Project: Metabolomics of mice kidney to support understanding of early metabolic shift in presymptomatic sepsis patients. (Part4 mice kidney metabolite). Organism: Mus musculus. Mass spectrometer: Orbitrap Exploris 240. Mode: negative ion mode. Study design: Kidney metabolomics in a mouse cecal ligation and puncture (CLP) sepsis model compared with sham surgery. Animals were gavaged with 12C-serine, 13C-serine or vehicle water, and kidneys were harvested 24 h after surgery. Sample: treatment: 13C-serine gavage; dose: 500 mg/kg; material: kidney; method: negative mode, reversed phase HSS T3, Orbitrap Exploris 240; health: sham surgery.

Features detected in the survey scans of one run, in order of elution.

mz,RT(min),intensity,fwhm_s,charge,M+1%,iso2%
366.998,5.06,6.0e4,3,-,-,-
205.035,5.06,5.0e4,3,-,-,-
459.996,5.07,2.6e5,3,1,16,10
484.936,5.07,1.7e5,3,-,-,-
485.944,5.07,1.6e5,3,-,-,-
449.967,5.07,1.4e5,3,-,-,-
237.091,5.07,1.4e5,3,-,-,-
486.933,5.07,9.9e4,3,-,-,-
504.994,5.07,8.3e4,3,-,-,-
428.059,5.07,7.9e4,3,-,-,-
559.921,5.07,6.6e4,3,-,-,-
522.910,5.07,6.1e4,3,-,-,-
415.231,5.08,5.8e4,3,-,-,-
494.965,5.08,5.5e4,3,-,-,-
386.139,5.09,2.3e5,3,1,20,-
272.162,5.09,7.1e4,3,-,-,-
267.099,5.10,1.3e5,3,-,-,-
237.934,5.10,5.9e4,13,-,-,-
282.084,5.11,1.6e5,2,-,-,-
432.124,5.12,1.6e5,3,-,-,-
354.107,5.12,8.2e4,3,-,-,-
227.905,5.12,6.6e4,7,-,-,-
330.167,5.12,5.6e4,2,-,-,-
229.902,5.12,4.9e4,8,-,-,-
346.047,5.14,3.1e5,3,-,-,-
336.018,5.14,2.6e5,3,-,-,-
325.989,5.14,2.4e5,3,-,-,-
327.986,5.14,1.6e5,3,-,-,-
338.015,5.14,9.6e4,3,-,-,-
301.049,5.14,7.3e4,3,-,-,-
163.929,5.14,5.5e4,25,-,-,-
278.115,5.15,1.8e5,3,-,-,-
307.856,5.15,1.3e5,26,-,-,-
237.088,5.15,8.3e4,3,-,-,-
197.902,5.16,2.4e5,25,-,-,-
123.902,5.16,1.2e5,26,-,-,-
144.923,5.16,8.9e4,14,-,-,-
293.885,5.16,8.6e4,15,-,-,-
511.793,5.16,8.2e4,26,-,-,-
294.110,5.16,7.4e4,3,-,-,-
465.787,5.16,6.7e4,27,-,-,-
213.873,5.16,6.5e4,24,-,-,-
352.853,5.16,4.7e4,15,-,-,-
275.919,5.16,4.3e4,16,-,-,-
122.894,5.16,4.2e4,24,-,-,-
129.936,5.17,1.7e5,9,-,-,-
195.811,5.17,1.1e5,24,-,-,-
129.867,5.17,1.0e5,24,-,-,-
123.878,5.17,7.4e4,24,-,-,-
153.913,5.17,6.5e4,25,-,-,-
235.082,5.17,6.3e4,2,-,-,-
199.805,5.17,5.7e4,24,-,-,-
289.934,5.17,5.1e4,14,-,-,-
119.908,5.17,4.8e4,5,-,-,-
143.884,5.17,4.3e4,24,-,-,-
251.104,5.19,2.5e5,3,-,-,-
343.198,5.19,4.1e4,3,-,-,-
553.238,5.22,2.4e5,3,-,-,-
161.850,5.22,1.9e5,15,-,-,-
199.899,5.22,1.0e5,15,-,-,-
248.903,5.22,8.9e4,24,-,-,-
303.913,5.22,7.9e4,15,-,-,-
240.872,5.22,5.9e4,13,-,-,-
91.912,5.22,5.8e4,25,-,-,-
656.715,5.22,5.5e4,13,1,26,-
315.952,5.22,4.5e4,3,-,-,-
308.125,5.23,1.1e5,3,-,-,-
305.924,5.23,6.7e4,3,-,-,-
332.031,5.24,1.0e5,3,-,-,-
322.002,5.24,7.1e4,3,-,-,-
311.974,5.24,5.7e4,3,-,-,-
142.051,5.25,1.5e5,3,-,-,-
276.945,5.25,6.2e4,3,-,-,-
286.974,5.25,6.1e4,3,-,-,-
207.919,5.25,5.6e4,25,-,-,-
226.900,5.25,4.9e4,25,-,-,-
223.840,5.25,4.3e4,24,-,-,-
281.114,5.26,1.0e5,3,-,-,-
189.870,5.28,7.3e4,24,-,-,-
242.887,5.28,5.3e4,13,-,-,-
163.847,5.29,1.8e5,24,-,-,-
209.834,5.29,1.6e5,15,-,-,-
219.863,5.29,1.4e5,15,-,-,-
197.808,5.29,1.3e5,24,-,-,-
238.875,5.29,1.1e5,25,-,-,-
148.879,5.29,9.7e4,25,-,-,-
187.873,5.29,9.0e4,24,-,-,-
228.846,5.29,8.9e4,24,-,-,-
223.902,5.29,8.0e4,26,-,-,-
173.926,5.29,7.7e4,15,-,-,-
133.907,5.29,7.0e4,26,-,-,-
283.856,5.29,6.6e4,15,-,-,-
165.844,5.29,6.1e4,14,-,-,-
230.843,5.29,5.7e4,24,-,-,-
279.906,5.29,5.3e4,12,-,-,-
252.916,5.29,5.2e4,24,-,-,-
265.890,5.29,4.8e4,13,-,-,-
169.925,5.29,4.5e4,15,-,-,-
157.899,5.29,4.5e4,24,-,-,-
285.853,5.29,4.5e4,15,-,-,-
